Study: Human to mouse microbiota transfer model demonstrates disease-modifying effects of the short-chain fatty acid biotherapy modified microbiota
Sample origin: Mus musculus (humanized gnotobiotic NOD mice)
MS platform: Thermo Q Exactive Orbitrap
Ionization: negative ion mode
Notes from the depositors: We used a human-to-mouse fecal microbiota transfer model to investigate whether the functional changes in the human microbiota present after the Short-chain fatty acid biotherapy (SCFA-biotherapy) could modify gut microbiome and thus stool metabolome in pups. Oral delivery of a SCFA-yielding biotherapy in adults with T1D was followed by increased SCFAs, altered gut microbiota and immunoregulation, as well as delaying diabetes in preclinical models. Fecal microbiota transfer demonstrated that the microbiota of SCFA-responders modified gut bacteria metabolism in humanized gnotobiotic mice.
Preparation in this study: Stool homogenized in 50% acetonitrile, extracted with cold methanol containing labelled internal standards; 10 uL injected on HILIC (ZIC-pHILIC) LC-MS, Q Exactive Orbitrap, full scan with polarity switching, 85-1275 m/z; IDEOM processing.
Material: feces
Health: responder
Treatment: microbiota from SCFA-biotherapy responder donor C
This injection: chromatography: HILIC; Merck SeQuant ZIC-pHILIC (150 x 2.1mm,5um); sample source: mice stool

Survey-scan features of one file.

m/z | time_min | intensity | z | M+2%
164.0716 | 5.91 | 2.5e5 | - | -
351.0720 | 5.91 | 2.5e5 | - | -
276.0532 | 5.91 | 2.5e5 | - | -
281.1020 | 5.91 | 2.5e5 | - | -
340.1033 | 5.91 | 2.4e5 | - | -
367.2121 | 5.91 | 2.4e5 | - | -
119.0500 | 5.91 | 2.4e5 | - | -
365.1962 | 5.91 | 2.4e5 | - | -
265.1196 | 5.91 | 2.3e5 | - | -
305.1059 | 5.91 | 2.3e5 | - | -
178.0509 | 5.91 | 2.3e5 | - | -
281.1142 | 5.91 | 2.2e5 | - | -
256.0650 | 5.92 | 1.7e6 | - | -
254.1029 | 5.92 | 1.6e6 | - | -
345.2280 | 5.92 | 1.3e6 | 1 | -
389.1922 | 5.92 | 1.2e6 | 1 | -
359.2070 | 5.92 | 1.2e6 | 1 | -
361.2231 | 5.92 | 8.7e5 | - | -
423.2745 | 5.92 | 8.5e5 | - | -
293.1509 | 5.92 | 5.4e5 | - | -
225.0404 | 5.92 | 5.0e5 | - | -
427.2329 | 5.92 | 5.0e5 | - | -
137.0606 | 5.92 | 4.7e5 | - | -
183.0660 | 5.92 | 4.6e5 | - | -
376.1032 | 5.92 | 4.5e5 | - | -
174.0228 | 5.92 | 4.1e5 | - | -
202.0179 | 5.92 | 4.0e5 | - | -
389.1649 | 5.92 | 3.7e5 | - | -
394.1137 | 5.92 | 3.7e5 | - | -
193.0161 | 5.92 | 3.6e5 | - | -
319.0767 | 5.92 | 3.3e5 | - | -
199.1086 | 5.92 | 3.2e5 | - | -
245.1756 | 5.92 | 3.0e5 | - | -
255.0179 | 5.92 | 2.9e5 | - | -
227.1385 | 5.92 | 2.9e5 | - | -
346.0931 | 5.92 | 2.7e5 | - | -
425.2179 | 5.92 | 2.6e5 | - | -
379.2114 | 5.92 | 2.5e5 | - | -
261.1134 | 5.92 | 2.5e5 | - | -
301.0925 | 5.92 | 2.3e5 | - | -
316.1876 | 5.92 | 2.3e5 | - | -
258.1549 | 5.94 | 2.2e6 | 2 | -
179.0347 | 5.94 | 2.0e6 | - | -
237.0403 | 5.94 | 2.0e6 | - | -
295.0819 | 5.94 | 1.5e6 | - | -
229.0716 | 5.94 | 1.4e6 | - | -
198.0770 | 5.94 | 1.2e6 | - | -
250.0719 | 5.94 | 1.1e6 | - | -
517.3160 | 5.94 | 1.1e6 | - | -
594.2406 | 5.94 | 9.4e5 | - | -
241.0717 | 5.94 | 9.3e5 | - | -
295.1295 | 5.94 | 8.9e5 | - | -
353.1720 | 5.94 | 8.6e5 | - | -
487.2368 | 5.94 | 8.4e5 | 1 | -
297.6162 | 5.94 | 7.2e5 | - | -
217.1079 | 5.94 | 7.0e5 | - | -
299.1489 | 5.94 | 6.2e5 | - | -
263.0706 | 5.94 | 5.9e5 | - | -
180.0665 | 5.94 | 5.5e5 | - | -
280.0821 | 5.94 | 5.2e5 | - | -
365.1349 | 5.94 | 4.5e5 | - | -
261.1349 | 5.94 | 4.2e5 | - | -
123.0450 | 5.94 | 4.2e5 | - | -
207.0121 | 5.94 | 3.8e5 | - | -
155.0349 | 5.94 | 3.6e5 | - | -
127.0763 | 5.94 | 3.6e5 | - | -
322.1297 | 5.94 | 3.4e5 | - | -
164.0352 | 5.94 | 3.1e5 | - | -
421.1606 | 5.94 | 3.1e5 | - | -
391.2083 | 5.94 | 3.0e5 | - | -
199.0975 | 5.94 | 2.8e5 | - | -
153.0192 | 5.94 | 2.8e5 | - | -
311.1032 | 5.94 | 2.7e5 | - | -
357.1912 | 5.94 | 2.6e5 | - | -
277.1212 | 5.94 | 2.6e5 | - | -
321.1457 | 5.94 | 2.5e5 | - | -
153.0556 | 5.94 | 2.5e5 | - | -
260.0924 | 5.94 | 2.5e5 | - | -
301.1187 | 5.94 | 2.5e5 | - | -
303.0719 | 5.94 | 2.4e5 | - | -
168.0665 | 5.94 | 2.4e5 | - | -
185.0818 | 5.94 | 2.3e5 | - | -
165.0555 | 5.95 | 2.4e6 | - | -
190.0543 | 5.95 | 9.7e5 | - | -
228.0874 | 5.95 | 6.7e5 | - | -
242.0665 | 5.95 | 5.3e5 | - | -
235.0613 | 5.95 | 5.3e5 | - | -
252.1351 | 5.95 | 5.1e5 | - | -
343.1025 | 5.95 | 4.5e5 | - | -
347.1362 | 5.95 | 4.1e5 | - | -
313.0922 | 5.95 | 3.8e5 | - | -
367.1506 | 5.95 | 3.3e5 | - | -
298.0931 | 5.95 | 2.7e5 | - | -
231.0873 | 5.95 | 2.5e5 | - | -
206.0460 | 5.95 | 2.5e5 | - | -
186.1135 | 5.95 | 2.4e5 | - | -
125.0607 | 5.95 | 2.2e5 | - | -
203.0560 | 5.97 | 6.0e5 | - | -
212.0561 | 5.97 | 4.3e5 | - | -
170.0822 | 5.97 | 3.2e5 | - | -
141.0556 | 5.97 | 2.8e5 | - | -
143.0348 | 5.97 | 2.6e5 | - | -
376.1803 | 5.97 | 2.5e5 | - | -
184.0978 | 5.97 | 2.5e5 | - | -
320.0775 | 5.97 | 2.5e5 | - | -
158.0821 | 5.98 | 9.3e5 | - | -
201.1244 | 5.98 | 6.1e5 | - | -
321.0971 | 5.98 | 3.1e5 | - | -
191.0565 | 5.98 | 2.8e5 | - | -
200.0563 | 5.98 | 2.2e5 | - | -
215.0482 | 6.00 | 1.8e6 | - | -
194.0478 | 6.00 | 5.7e5 | - | -
173.0454 | 6.00 | 4.7e5 | - | -
233.0929 | 6.00 | 2.9e5 | - | -
150.0559 | 6.00 | 2.7e5 | - | -
256.1185 | 6.01 | 1.2e6 | - | -
245.0667 | 6.01 | 8.7e5 | - | -
247.1190 | 6.01 | 8.1e5 | - | -
197.0819 | 6.01 | 3.1e5 | - | -
319.0731 | 6.01 | 2.6e5 | - | -
288.1556 | 6.01 | 2.5e5 | - | -
205.0714 | 6.01 | 2.5e5 | - | -
283.0949 | 6.01 | 2.4e5 | - | -
87.0449 | 6.03 | 1.0e6 | - | -
353.0486 | 6.03 | 2.9e5 | - | -
247.0823 | 6.03 | 2.6e5 | - | -
211.0810 | 6.03 | 2.2e5 | - | -
393.0819 | 6.04 | 2.8e5 | - | -
231.1348 | 6.06 | 3.4e5 | - | -
171.0661 | 6.07 | 7.3e5 | - | -
259.0824 | 6.07 | 4.6e5 | - | -
188.0927 | 6.12 | 2.7e5 | - | -
144.9753 | 6.15 | 1.1e6 | - | -
272.0767 | 6.15 | 2.8e5 | - | -
243.1247 | 6.16 | 8.3e5 | - | -
154.0508 | 6.16 | 2.8e5 | - | -
106.0409 | 6.24 | 9.8e5 | - | -
324.1289 | 6.24 | 2.6e5 | - | -
109.0406 | 6.24 | 2.2e5 | - | -
465.3036 | 6.25 | 2.7e5 | - | -
87.0450 | 6.38 | 2.0e6 | - | -
283.6477 | 6.39 | 4.1e5 | - | -
315.0984 | 6.39 | 2.4e5 | - | -
162.9600 | 6.39 | 2.2e5 | - | -
100.9855 | 6.47 | 2.4e6 | - | -
115.0763 | 6.48 | 2.8e5 | - | -
283.1452 | 6.50 | 1.3e6 | - | -
163.0399 | 6.50 | 2.6e5 | - | -
166.9572 | 6.51 | 3.6e5 | - | -
303.0900 | 6.55 | 6.2e5 | - | -
289.1110 | 6.56 | 7.4e5 | - | -
253.1080 | 6.56 | 2.5e5 | - | -
150.0195 | 6.56 | 2.3e5 | - | -
407.2798 | 6.58 | 2.4e6 | 1 | 5
94.9805 | 6.58 | 1.4e6 | - | -
243.0511 | 6.58 | 3.1e5 | - | -
377.1963 | 6.58 | 3.0e5 | - | -
248.0927 | 6.58 | 2.7e5 | - | -
256.0649 | 6.59 | 1.1e6 | - | -
236.0562 | 6.59 | 9.6e5 | - | -
254.1030 | 6.59 | 7.3e5 | - | -
250.0719 | 6.59 | 6.4e5 | - | -
381.1902 | 6.59 | 4.8e5 | - | -
307.0830 | 6.59 | 3.6e5 | - | -
242.1054 | 6.59 | 3.5e5 | - | -
207.0119 | 6.59 | 3.3e5 | - | -
530.2788 | 6.59 | 2.4e5 | - | -
224.0197 | 6.59 | 2.3e5 | - | -
245.1754 | 6.59 | 2.2e5 | - | -
295.0818 | 6.61 | 1.0e6 | - | -
174.0227 | 6.61 | 4.7e5 | - | -
343.2122 | 6.61 | 4.2e5 | - | -
305.1256 | 6.61 | 3.3e5 | - | -
389.1923 | 6.61 | 3.0e5 | - | -
263.0701 | 6.61 | 2.5e5 | - | -
423.1762 | 6.61 | 2.3e5 | - | -
131.0712 | 6.62 | 2.1e6 | 1 | -
237.0403 | 6.62 | 2.0e6 | 1 | -
208.0612 | 6.62 | 5.4e5 | - | -
137.0242 | 6.62 | 3.0e5 | - | -
193.0160 | 6.62 | 2.4e5 | - | -
202.0178 | 6.71 | 2.8e5 | - | -
524.2992 | 6.78 | 3.5e5 | 1 | -
87.0450 | 6.79 | 2.5e6 | - | -
122.9674 | 6.84 | 5.0e5 | - | -
184.9677 | 6.85 | 4.5e5 | - | -
228.9316 | 6.85 | 2.3e5 | - | -
188.9391 | 6.88 | 5.1e5 | - | -
166.0523 | 6.94 | 6.4e5 | - | -
206.9497 | 6.94 | 2.3e5 | - | -
106.0409 | 6.99 | 1.5e6 | - | -
140.9780 | 7.01 | 2.3e5 | - | -
108.9961 | 7.04 | 4.5e5 | - | -
94.9804 | 7.07 | 1.5e6 | - | -
118.0589 | 7.16 | 3.4e5 | - | -
282.0615 | 7.17 | 1.1e6 | - | -
482.2521 | 7.17 | 6.0e5 | - | -
228.0507 | 7.17 | 3.7e5 | - | -
325.1313 | 7.17 | 3.0e5 | - | -
158.9248 | 7.17 | 2.6e5 | - | -
